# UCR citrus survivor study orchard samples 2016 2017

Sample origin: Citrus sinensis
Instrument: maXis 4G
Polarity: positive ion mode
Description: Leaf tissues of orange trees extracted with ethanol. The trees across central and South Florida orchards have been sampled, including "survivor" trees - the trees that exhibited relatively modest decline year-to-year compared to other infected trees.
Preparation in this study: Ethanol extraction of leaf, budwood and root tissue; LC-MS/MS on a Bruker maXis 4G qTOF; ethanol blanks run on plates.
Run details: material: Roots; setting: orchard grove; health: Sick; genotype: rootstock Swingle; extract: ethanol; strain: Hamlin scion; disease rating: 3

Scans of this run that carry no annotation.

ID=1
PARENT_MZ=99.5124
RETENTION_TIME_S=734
97.009, 999; 88.003, 866; 89.003, 210; 79.001, 175; 97.090, 168

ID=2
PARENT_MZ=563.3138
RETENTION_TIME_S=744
563.316, 999; 403.187, 323; 404.196, 113; 310.319, 71; 538.185, 65; 456.683, 63; 352.825, 55; 532.709, 53
560.383, 53; 561.320, 53

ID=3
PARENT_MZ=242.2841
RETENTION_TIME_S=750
242.287, 999; 238.899, 144; 239.877, 129; 201.129, 126; 113.048, 122; 207.178, 108; 234.898, 104; 228.039, 90
149.129, 86; 133.067, 75

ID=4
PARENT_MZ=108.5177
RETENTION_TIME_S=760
97.011, 999; 98.009, 802; 98.948, 352; 106.950, 225

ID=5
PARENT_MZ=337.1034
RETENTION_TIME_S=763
337.105, 999; 291.141, 150; 161.204, 146; 278.309, 116; 281.152, 111; 335.215, 111; 198.848, 103; 254.866, 103
82.947, 94; 281.833, 90

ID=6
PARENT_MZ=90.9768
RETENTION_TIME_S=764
88.004, 999

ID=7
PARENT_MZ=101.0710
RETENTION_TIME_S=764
101.071, 999; 98.009, 75

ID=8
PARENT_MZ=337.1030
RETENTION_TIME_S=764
337.105, 999; 272.992, 99; 250.040, 85; 252.101, 82; 312.780, 78; 315.048, 78; 270.977, 75; 309.181, 75
222.082, 68; 277.104, 68

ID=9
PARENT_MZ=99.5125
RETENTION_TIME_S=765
97.010, 999; 98.008, 431; 82.025, 250; 82.065, 106

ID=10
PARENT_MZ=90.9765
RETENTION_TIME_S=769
88.006, 999; 89.006, 206; 89.067, 191; 90.980, 175; 88.071, 160; 87.940, 153

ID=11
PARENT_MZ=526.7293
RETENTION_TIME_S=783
190.902, 999; 226.954, 330; 208.910, 219; 212.963, 130; 388.855, 117; 188.909, 114; 419.145, 111; 259.036, 105
509.426, 102; 460.940, 96

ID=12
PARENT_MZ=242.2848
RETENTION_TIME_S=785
90.985, 999; 235.915, 837; 213.103, 675; 216.014, 621; 197.074, 540; 141.161, 513; 162.913, 513; 185.888, 513
173.080, 459; 142.982, 297

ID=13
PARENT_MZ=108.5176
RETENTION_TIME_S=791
87.008, 999; 97.008, 911; 88.006, 794

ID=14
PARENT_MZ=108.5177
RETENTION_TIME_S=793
98.015, 999

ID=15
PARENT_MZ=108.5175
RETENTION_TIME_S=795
99.512, 999; 108.517, 738; 100.509, 690

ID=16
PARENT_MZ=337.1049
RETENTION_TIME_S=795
337.106, 999; 140.986, 82; 214.111, 69; 277.175, 69; 76.930, 66; 81.075, 64; 198.973, 64; 273.833, 64
335.148, 61; 198.952, 53

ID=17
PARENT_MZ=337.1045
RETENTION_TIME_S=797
337.106, 999; 190.901, 124; 335.134, 100; 296.876, 90; 324.184, 83; 153.058, 80; 310.886, 71; 198.195, 68
200.975, 58; 214.948, 58

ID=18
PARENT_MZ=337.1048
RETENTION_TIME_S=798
337.108, 999; 149.081, 103; 165.049, 72; 281.152, 72; 317.005, 68; 288.875, 62; 306.893, 56; 328.882, 53
190.901, 47; 292.078, 44

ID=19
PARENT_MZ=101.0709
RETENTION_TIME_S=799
101.071, 999; 98.006, 111

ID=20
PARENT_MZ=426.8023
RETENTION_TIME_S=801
90.977, 999; 391.299, 180; 303.823, 136; 190.971, 128; 161.970, 123; 258.897, 123; 378.833, 123; 140.960, 119
340.876, 110; 366.900, 106

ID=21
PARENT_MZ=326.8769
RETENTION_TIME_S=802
90.977, 999; 158.965, 843; 325.330, 434; 279.904, 206; 271.094, 166; 220.883, 163; 263.885, 148; 255.065, 141
233.904, 138; 116.977, 130

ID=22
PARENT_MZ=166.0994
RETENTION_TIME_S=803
166.101, 999; 124.086, 366; 125.071, 153; 110.058, 98; 141.063, 90; 107.965, 87; 123.077, 87; 126.058, 82
123.095, 65; 123.942, 60

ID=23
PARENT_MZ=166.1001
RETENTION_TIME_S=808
166.097, 999; 124.086, 369; 80.946, 138; 125.084, 129; 125.073, 114; 126.070, 114; 148.097, 88; 115.961, 85
106.898, 79; 84.049, 73

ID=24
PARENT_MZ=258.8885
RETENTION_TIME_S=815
90.977, 999; 243.063, 265; 229.046, 250; 188.084, 154; 257.268, 150; 90.958, 142; 227.071, 135; 91.980, 127
257.163, 127; 190.972, 104

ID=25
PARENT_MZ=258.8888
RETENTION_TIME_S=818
90.977, 999; 189.054, 168; 243.067, 164; 244.066, 148; 201.066, 140; 229.049, 140; 227.069, 125; 146.070, 109
205.052, 109; 218.974, 109

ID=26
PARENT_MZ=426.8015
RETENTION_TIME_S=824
90.975, 999; 424.452, 930; 190.896, 203; 101.072, 196; 242.853, 193; 226.952, 174; 286.306, 160; 245.936, 145
380.824, 124; 172.170, 109

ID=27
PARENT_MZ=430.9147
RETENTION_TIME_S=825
226.949, 999; 90.977, 242; 429.315, 191; 240.917, 162; 158.963, 141; 294.939, 137; 362.927, 133; 314.989, 126
302.792, 115; 321.161, 108

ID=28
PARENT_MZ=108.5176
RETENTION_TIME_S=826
98.513, 999; 108.519, 800; 98.947, 343

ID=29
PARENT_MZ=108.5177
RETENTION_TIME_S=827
99.513, 999; 108.518, 843

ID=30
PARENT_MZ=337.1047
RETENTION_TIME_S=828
337.102, 999; 184.888, 95; 296.332, 88; 80.945, 61; 85.065, 58; 190.904, 54; 225.868, 49; 296.053, 49
201.062, 47; 211.095, 40

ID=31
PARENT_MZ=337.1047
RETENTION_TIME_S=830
337.102, 999; 90.979, 87; 210.090, 71; 193.054, 61; 158.962, 56; 313.886, 54; 335.296, 54; 222.892, 52
107.966, 45; 184.893, 43

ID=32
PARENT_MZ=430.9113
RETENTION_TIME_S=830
226.950, 999; 158.966, 146; 362.924, 143; 405.963, 133; 90.974, 113; 190.908, 93; 280.980, 88; 428.301, 80
429.305, 80; 177.006, 73

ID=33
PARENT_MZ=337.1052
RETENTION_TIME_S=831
337.104, 999; 125.142, 146; 296.341, 114; 179.100, 111; 187.054, 108; 254.984, 94; 140.973, 90; 321.135, 90
83.088, 87; 190.886, 80

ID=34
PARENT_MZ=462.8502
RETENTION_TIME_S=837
226.951, 999; 158.963, 575; 90.977, 332; 135.004, 107; 326.875, 105; 294.942, 102; 320.231, 87; 107.963, 85
436.785, 85; 252.876, 80

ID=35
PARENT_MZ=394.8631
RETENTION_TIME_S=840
226.952, 999; 158.964, 676; 90.977, 610; 184.893, 188; 326.942, 142; 393.312, 122; 393.226, 115; 160.100, 109
159.980, 102; 155.014, 86

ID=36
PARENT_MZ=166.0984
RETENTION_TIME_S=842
166.099, 999; 124.088, 411; 125.086, 125; 126.104, 108; 109.072, 82; 138.085, 82; 98.071, 52; 125.003, 41

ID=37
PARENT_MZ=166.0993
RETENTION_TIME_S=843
83.060, 999; 124.082, 618; 119.972, 254; 84.065, 229; 151.053, 203; 125.083, 195; 126.104, 178; 138.095, 178
148.086, 178; 147.092, 169

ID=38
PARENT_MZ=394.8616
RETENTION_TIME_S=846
226.951, 999; 393.214, 482; 90.976, 394; 158.966, 329; 226.916, 142; 243.941, 142; 226.977, 122; 80.949, 115
138.048, 115; 371.963, 111

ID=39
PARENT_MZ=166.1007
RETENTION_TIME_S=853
166.098, 999; 124.086, 450; 125.075, 157; 149.070, 116; 151.085, 101; 148.095, 89; 147.064, 86; 139.120, 77
85.074, 65; 109.074, 65

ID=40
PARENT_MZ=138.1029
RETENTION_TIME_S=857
138.104, 999; 80.947, 137; 123.080, 127; 80.051, 91; 97.076, 84

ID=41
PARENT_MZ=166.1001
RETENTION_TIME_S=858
166.101, 999; 124.088, 514; 125.081, 185; 81.038, 135; 82.946, 126; 114.114, 122; 96.044, 97; 150.075, 97
138.099, 89; 147.955, 89

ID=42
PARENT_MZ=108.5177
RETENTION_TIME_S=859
107.963, 999; 108.081, 449

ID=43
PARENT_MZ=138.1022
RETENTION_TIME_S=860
138.104, 999; 98.095, 77; 80.950, 50; 97.077, 32

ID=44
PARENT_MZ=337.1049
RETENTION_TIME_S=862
337.103, 999; 273.988, 101; 97.024, 92; 132.988, 92; 101.067, 89; 204.883, 79; 270.919, 70; 295.145, 70
302.935, 70; 335.195, 67

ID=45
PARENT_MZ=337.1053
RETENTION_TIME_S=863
337.107, 999; 226.954, 189; 146.922, 139; 144.987, 109; 83.090, 77; 203.065, 77; 310.070, 77; 335.226, 74
219.064, 71; 300.946, 65

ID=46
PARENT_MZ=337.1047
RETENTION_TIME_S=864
337.105, 999; 80.950, 121; 226.960, 118; 190.898, 97; 335.214, 91; 270.875, 85; 184.892, 79; 295.041, 76
173.078, 73; 298.219, 73

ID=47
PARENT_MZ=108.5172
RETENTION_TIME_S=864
108.084, 999; 107.966, 254

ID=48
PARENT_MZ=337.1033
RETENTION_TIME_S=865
337.102, 999; 165.934, 91; 335.221, 80; 296.333, 71; 140.068, 66; 190.901, 59; 201.017, 57; 277.102, 57
185.110, 55; 325.235, 55

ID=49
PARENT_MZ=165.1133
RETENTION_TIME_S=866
125.082, 999; 148.090, 754; 124.089, 735; 83.061, 641; 147.096, 622; 80.946, 452; 108.057, 433; 123.095, 377
149.106, 377; 126.076, 358

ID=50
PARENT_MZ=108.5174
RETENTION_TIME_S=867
85.948, 999

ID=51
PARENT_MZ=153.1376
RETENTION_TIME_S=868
153.136, 999; 130.927, 87; 112.071, 72; 111.093, 65; 136.035, 63; 112.115, 55; 120.024, 43; 110.071, 41
124.053, 39; 135.087, 29

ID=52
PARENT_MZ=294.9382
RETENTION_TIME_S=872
226.952, 999; 158.962, 588; 90.976, 498; 228.955, 140; 254.281, 71; 227.958, 67; 150.090, 55; 293.265, 53
83.084, 44; 139.146, 44

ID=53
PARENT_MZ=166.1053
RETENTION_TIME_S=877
125.083, 999; 148.088, 389; 141.062, 250; 123.096, 204; 107.069, 176; 124.080, 176; 132.068, 176; 122.094, 157
125.976, 157; 126.073, 130

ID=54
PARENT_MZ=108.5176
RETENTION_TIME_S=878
98.012, 999; 83.062, 852

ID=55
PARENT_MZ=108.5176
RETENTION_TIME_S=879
98.013, 999; 87.005, 143; 97.008, 107; 97.990, 103; 87.061, 87; 83.062, 71; 104.097, 71; 96.011, 67
106.013, 65; 104.015, 62

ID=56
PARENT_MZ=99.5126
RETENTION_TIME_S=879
97.010, 999; 88.005, 339; 98.007, 163; 74.938, 52; 78.999, 47; 92.948, 41; 87.000, 30; 95.016, 30
79.999, 26; 88.989, 23

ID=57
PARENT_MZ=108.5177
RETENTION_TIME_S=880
96.010, 999; 98.014, 864; 106.015, 541; 97.009, 440; 87.005, 419; 97.028, 200; 88.004, 185; 90.941, 155
105.015, 147; 105.999, 90

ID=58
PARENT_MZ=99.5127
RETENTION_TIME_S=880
97.010, 999; 88.005, 480; 98.007, 258; 96.010, 106; 89.004, 61; 92.952, 61; 87.005, 31; 91.000, 28
97.125, 28; 78.989, 26

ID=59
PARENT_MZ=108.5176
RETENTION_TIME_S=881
87.004, 999; 96.011, 517; 98.013, 499; 95.033, 208; 97.010, 120; 100.014, 82; 86.006, 73; 105.027, 60
99.012, 58; 97.047, 48

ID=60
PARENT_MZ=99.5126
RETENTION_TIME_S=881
97.010, 999; 87.004, 250; 88.005, 159; 79.001, 94; 74.939, 87; 96.009, 60; 89.000, 56; 96.983, 40
97.900, 30

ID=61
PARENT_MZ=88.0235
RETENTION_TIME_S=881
86.007, 999; 86.025, 402; 74.938, 376; 77.002, 311

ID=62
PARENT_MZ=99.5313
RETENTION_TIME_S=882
97.010, 999; 88.005, 615; 96.009, 508; 87.003, 446; 97.028, 246; 88.024, 200; 98.008, 171; 78.000, 102
96.917, 84; 79.001, 71

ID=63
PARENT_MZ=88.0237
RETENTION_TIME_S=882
78.000, 999; 82.996, 492; 86.008, 399; 74.927, 353

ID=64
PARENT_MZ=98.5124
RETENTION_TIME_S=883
87.005, 999; 96.010, 905; 78.000, 199; 88.007, 88; 90.945, 71; 86.963, 63; 95.014, 63; 86.008, 47
91.897, 47; 86.872, 38

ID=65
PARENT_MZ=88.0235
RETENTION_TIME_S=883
86.008, 999; 77.999, 533; 86.061, 158

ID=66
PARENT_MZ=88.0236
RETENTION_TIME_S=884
86.008, 999; 77.999, 867; 88.023, 256; 81.938, 139

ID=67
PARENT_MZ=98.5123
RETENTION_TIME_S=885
96.010, 999; 87.005, 998; 77.999, 78; 90.951, 64; 88.005, 46; 86.008, 31; 95.989, 29; 95.012, 25

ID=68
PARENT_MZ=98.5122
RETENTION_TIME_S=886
96.010, 999; 87.005, 979; 95.012, 61; 97.010, 38; 88.005, 26; 95.986, 23; 90.949, 21; 87.041, 21

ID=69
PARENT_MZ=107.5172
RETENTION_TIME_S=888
86.007, 999; 95.012, 452; 87.005, 232; 96.010, 138; 77.000, 102; 104.039, 94; 99.002, 87; 97.970, 83
87.093, 75; 97.951, 71

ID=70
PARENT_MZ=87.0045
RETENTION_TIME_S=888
87.005, 999; 76.959, 890

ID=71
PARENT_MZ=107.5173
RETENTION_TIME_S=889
86.006, 999; 87.007, 308; 95.011, 207; 96.006, 155; 99.011, 73; 87.029, 65; 105.014, 63; 98.010, 49
94.062, 46; 76.995, 38

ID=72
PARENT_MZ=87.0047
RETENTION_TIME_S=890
79.001, 999

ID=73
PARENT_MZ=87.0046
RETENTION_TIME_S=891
87.003, 999; 80.450, 270; 77.499, 234

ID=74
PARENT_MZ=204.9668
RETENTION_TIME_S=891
192.040, 999; 114.971, 449; 185.057, 367; 179.924, 360; 172.024, 337; 178.058, 325; 158.003, 230; 128.951, 225
186.955, 225; 132.983, 213

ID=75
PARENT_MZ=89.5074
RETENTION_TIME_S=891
87.005, 999; 77.999, 72; 86.006, 49

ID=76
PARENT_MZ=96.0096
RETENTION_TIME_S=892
86.010, 999; 87.004, 890; 96.012, 527; 84.036, 490

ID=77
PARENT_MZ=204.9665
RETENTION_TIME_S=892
192.037, 999; 204.967, 374; 185.059, 244; 175.039, 179; 181.948, 154; 186.951, 146; 137.992, 134; 154.988, 130
172.027, 130; 172.951, 130

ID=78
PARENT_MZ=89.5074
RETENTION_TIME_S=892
87.005, 999; 86.007, 71; 78.000, 44

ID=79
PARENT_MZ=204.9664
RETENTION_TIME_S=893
192.036, 999; 172.027, 568; 160.013, 452; 185.062, 331; 204.967, 326; 169.014, 289; 163.941, 237; 184.045, 200
189.233, 200; 146.959, 195

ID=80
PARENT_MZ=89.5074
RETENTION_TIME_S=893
87.005, 999; 78.000, 45; 86.007, 36

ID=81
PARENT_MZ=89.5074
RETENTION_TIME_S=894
87.004, 999; 86.007, 47; 78.000, 35

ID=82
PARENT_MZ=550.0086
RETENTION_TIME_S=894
526.994, 999; 527.496, 331; 115.960, 175; 133.970, 110; 538.500, 98; 539.001, 85; 525.993, 70; 536.992, 59
537.515, 57; 453.943, 53

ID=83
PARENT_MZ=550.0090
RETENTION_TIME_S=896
526.994, 999; 527.490, 362; 115.961, 156; 538.502, 148; 133.971, 142; 527.990, 137; 539.003, 71; 526.000, 71
321.934, 62; 539.500, 58

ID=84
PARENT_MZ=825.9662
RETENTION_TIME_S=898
825.966, 999; 693.947, 331; 469.922, 179; 337.897, 133; 355.906, 118; 750.812, 118; 357.907, 111; 742.332, 96
263.907, 93; 581.948, 93

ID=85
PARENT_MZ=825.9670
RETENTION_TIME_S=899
825.966, 999; 263.902, 210; 693.944, 206; 299.931, 203; 467.934, 191; 321.928, 140; 469.912, 123; 581.966, 123
451.967, 121; 245.897, 111

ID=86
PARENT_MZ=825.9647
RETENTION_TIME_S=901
825.963, 999; 581.940, 235; 693.948, 182; 263.905, 180; 449.906, 152; 337.896, 131; 563.950, 101; 583.930, 101
695.918, 101; 774.582, 99
